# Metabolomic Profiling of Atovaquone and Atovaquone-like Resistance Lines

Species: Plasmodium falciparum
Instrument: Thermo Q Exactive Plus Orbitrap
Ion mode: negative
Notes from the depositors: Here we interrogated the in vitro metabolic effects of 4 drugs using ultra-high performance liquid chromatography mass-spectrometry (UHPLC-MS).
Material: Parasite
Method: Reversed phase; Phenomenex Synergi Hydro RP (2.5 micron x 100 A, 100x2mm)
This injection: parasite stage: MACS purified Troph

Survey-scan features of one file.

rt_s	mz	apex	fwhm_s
256	245.971	9.5e4	27
257	251.989	2.0e5	24
257	303.015	1.6e5	18
257	132.014	9.1e4	2
258	132.015	3.0e5	3
259	133.027	1.8e5	6
259	132.046	3.3e5	11
259	132.003	1.0e5	5
260	271.948	3.4e5	22
260	100.934	2.1e5	49
260	270.078	1.6e5	10
260	458.034	1.2e5	14
261	317.979	7.1e5	14
261	134.034	6.1e5	14
261	442.069	5.4e5	13
261	436.052	5.2e5	12
261	143.976	3.7e5	13
261	136.037	2.4e5	13
261	363.036	1.6e5	19
261	451.017	1.6e5	11
261	303.024	1.5e5	14
261	447.079	1.3e5	13
261	322.990	1.3e5	14
261	125.965	9.7e4	12
261	132.016	2.5e5	2
261	472.998	1.7e5	13
261	132.050	9.2e4	9
262	119.017	1.5e5	14
263	100.934	2.0e5	20
263	441.062	1.5e5	12
265	230.007	3.0e5	17
265	132.057	9.9e4	5
268	132.046	2.3e5	3
268	160.935	4.5e5	24
268	309.032	3.5e5	21
268	304.984	1.8e5	23
269	324.997	1.4e5	22
269	132.046	1.3e5	2
271	119.035	1.4e5	82
271	132.046	1.3e5	2
271	236.015	3.9e5	13
271	322.089	3.8e5	10
271	393.109	3.8e5	13
271	344.071	3.1e5	11
271	132.015	1.2e5	3
272	312.001	1.4e5	14
272	366.053	1.1e5	11
274	162.042	9.0e4	7
274	288.977	1.5e5	12
274	154.014	1.2e5	11
274	287.029	9.7e4	11
274	127.051	9.3e4	12
275	379.111	1.1e5	9
278	287.020	1.5e5	11
279	293.037	1.3e5	10
280	366.215	1.3e5	9
284	89.024	2.2e5	86
284	140.012	1.3e5	106
284	228.049	1.1e5	40
286	228.063	3.3e5	13
286	268.055	2.3e5	13
287	88.048	3.8e5	38
288	247.076	1.1e5	13
288	254.116	1.8e5	14
295	303.095	9.4e4	13
295	143.021	9.6e4	85
299	180.088	5.5e5	257
299	384.098	2.4e5	9
299	231.099	1.9e5	11
299	198.932	1.2e5	75
303	360.116	2.5e5	23
304	219.062	1.0e5	14
307	185.057	4.1e5	14
307	225.049	2.3e5	14
307	201.052	1.1e5	14
310	181.010	1.6e5	87
312	308.099	9.5e4	20
317	255.060	3.8e5	12
317	128.035	1.6e5	27
320	260.089	4.4e5	14
320	198.041	1.3e5	9
328	247.983	9.5e4	143
331	223.020	6.9e5	75
331	299.006	6.4e5	73
331	207.967	5.5e5	141
331	169.048	2.6e5	78
331	178.973	2.4e5	75
331	305.023	2.0e5	66
331	202.987	2.0e5	74
331	236.971	1.8e5	82
331	203.973	1.7e5	126
331	245.034	1.1e5	75
332	381.009	1.3e5	66
333	127.001	2.9e5	74
334	291.103	1.1e5	14
335	251.071	1.7e5	13
337	312.081	1.6e5	14
341	505.161	3.2e5	17
343	294.071	1.6e5	13
348	280.020	1.5e5	8
